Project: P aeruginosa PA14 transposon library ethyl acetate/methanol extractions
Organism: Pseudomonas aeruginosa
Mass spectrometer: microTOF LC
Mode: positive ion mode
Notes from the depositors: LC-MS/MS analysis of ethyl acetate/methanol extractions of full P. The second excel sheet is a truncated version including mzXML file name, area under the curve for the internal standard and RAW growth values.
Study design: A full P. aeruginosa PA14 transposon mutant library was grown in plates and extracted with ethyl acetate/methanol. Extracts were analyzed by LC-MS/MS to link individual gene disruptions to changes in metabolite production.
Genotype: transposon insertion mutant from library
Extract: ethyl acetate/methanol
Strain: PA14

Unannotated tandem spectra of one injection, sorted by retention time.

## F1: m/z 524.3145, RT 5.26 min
357.1877 100
211.1307 64
381.2597 48
153.1236 30
329.1298 22
391.1535 20
301.1329 18
147.0658 14
203.0968 13
349.1805 13

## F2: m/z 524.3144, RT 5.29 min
357.1868 100
381.2645 88
211.1314 66
305.1274 45
415.2420 30
409.1745 25
153.1274 24
85.0299 23
185.0131 23
391.1619 23

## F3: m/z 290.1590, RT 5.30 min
288.1970 100
176.0657 30
175.0653 28
245.1080 18
188.0647 17
203.0516 8
209.0780 8
162.0543 8
174.0585 7
83.0683 7

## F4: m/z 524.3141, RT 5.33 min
211.1306 100
357.1904 49
381.2615 43
153.1291 28
221.0264 18
184.0021 15
331.1440 15
169.0437 15
263.1224 14
142.9980 13

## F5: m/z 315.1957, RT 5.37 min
175.0642 100
189.0795 61
188.0737 54
176.0661 51
170.0926 40
186.0639 27
245.1059 27
210.0876 26
159.0006 24
227.0949 24

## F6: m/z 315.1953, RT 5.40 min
175.0612 100
245.1021 39
296.3333 27
174.0556 25
201.0767 25
221.0586 22
188.0643 21
159.0800 20
185.0498 19
199.0569 18

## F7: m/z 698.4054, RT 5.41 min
409.2911 100
315.1059 46
555.3494 24
263.0404 23
85.0305 22
245.0351 17
503.2614 16
171.0673 15
287.1102 15
359.1923 14

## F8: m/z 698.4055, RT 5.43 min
409.2882 100
315.1059 84
503.2480 48
391.1590 34
211.1347 31
229.0578 22
555.3604 18
199.1649 17
392.0844 16
375.1442 15

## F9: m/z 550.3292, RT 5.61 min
357.1885 100
211.1326 89
407.2749 84
263.0493 34
331.1414 31
169.0429 30
245.0369 25
143.0010 23
85.0257 20
391.1637 20

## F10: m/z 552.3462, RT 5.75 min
409.2946 100
211.1282 45
340.3135 36
317.1343 24
409.1659 17
391.2393 16
357.1907 16
185.0114 15
129.0564 14
140.0256 13

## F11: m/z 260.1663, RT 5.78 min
260.1682 100
175.0628 90
147.0681 35
176.0640 16
258.1552 13
245.1619 13
244.1749 12
146.0580 10
202.0990 8
203.0516 8

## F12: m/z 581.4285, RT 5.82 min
302.2101 100
303.2110 16
511.1912 7
190.1040 5
400.7905 5
321.2224 5
351.1695 4

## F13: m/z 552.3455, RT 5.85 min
409.2905 100
211.1302 71
357.1905 71
385.2267 41
425.2565 38
263.0567 31
163.1435 28
85.0257 27
443.2750 23
213.1192 21

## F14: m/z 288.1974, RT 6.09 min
288.1964 100
186.0545 60
175.0594 45
286.1830 43
201.0761 16
187.0567 10
147.0610 6
198.0927 6
188.0758 6
200.0715 6

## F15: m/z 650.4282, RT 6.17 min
335.2197 100
650.4246 28
336.2193 20
337.2216 7
647.4516 5
135.1138 5
333.1779 4
207.0582 4

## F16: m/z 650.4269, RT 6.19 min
335.2202 100
650.4239 24
336.2257 23
177.1159 6
337.2223 5

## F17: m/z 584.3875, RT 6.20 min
584.3907 100
368.3504 18
185.8219 14
581.3624 13
569.3053 13
334.1911 10
338.6923 10
166.0956 8
311.2926 8
385.2170 8

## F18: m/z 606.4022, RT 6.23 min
606.3991 100
233.0594 11
603.3901 8
147.1125 8
178.1100 8
548.3325 8
335.2644 8
89.0631 7
261.1536 7
423.2757 7

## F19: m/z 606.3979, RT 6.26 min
606.3969 100
261.1334 10
449.0860 9
335.2356 8
219.1353 7
403.2068 7
603.3973 7
145.0174 7
279.2249 7
407.2001 7

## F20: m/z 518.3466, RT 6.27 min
518.3465 100
516.3393 19
248.1183 18
404.2014 15
157.0629 12
266.1359 12
193.0865 10
317.1803 10
334.8566 10
249.0401 10

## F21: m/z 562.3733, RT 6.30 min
562.3741 100
181.1609 10
153.1256 10
199.1688 7
171.1385 6
560.4167 6
163.1511 6
543.0467 5
282.2683 4
335.2116 4

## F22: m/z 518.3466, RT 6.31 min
518.3431 100
404.2051 21
456.3033 15
165.0542 15
474.5750 13
213.0727 13
516.3152 13
266.1329 12
515.8426 11
267.1352 10

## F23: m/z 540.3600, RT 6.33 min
540.3593 100
537.3717 4
312.9708 3
240.1182 3
274.1563 3
263.1349 3
249.1401 3
251.0756 2
497.2650 2
133.0843 2

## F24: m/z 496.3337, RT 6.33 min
496.3315 100
374.7492 9
301.1098 8
355.0382 7
396.3838 7
297.3279 7
202.1185 7
316.2041 7
255.8246 7
175.1198 6

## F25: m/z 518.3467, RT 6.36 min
518.3458 100
516.3323 28
266.1393 22
344.1846 9
202.1255 9
404.2035 7
515.3753 6
456.3097 6
457.3267 5
318.0659 4

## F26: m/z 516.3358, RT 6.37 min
516.3300 100
266.1309 28
202.1264 25
344.1871 22
163.1110 16
248.1332 12
404.2025 12
174.1317 11
456.3131 11
175.1114 10

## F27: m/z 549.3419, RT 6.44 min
549.3367 100
377.1930 39
489.3185 24
437.2165 16
304.1481 12
547.3771 11
277.1619 11
546.3752 11
419.2039 10
490.3196 9

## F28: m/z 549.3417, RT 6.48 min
549.3409 100
377.1962 26
489.3182 24
490.3204 18
437.2094 14
331.2145 13
225.0795 13
434.2544 13
547.3865 12
546.3759 11

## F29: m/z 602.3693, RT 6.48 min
602.3674 100
292.1548 52
490.2400 20
274.1429 17
246.1502 15
542.3425 14
430.2229 12
497.8615 12
201.1333 11
293.1656 11

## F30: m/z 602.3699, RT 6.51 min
602.3693 100
292.1534 63
228.1387 26
542.3545 22
246.1426 18
310.1577 18
409.2822 17
279.2005 15
223.1441 13
490.2383 13
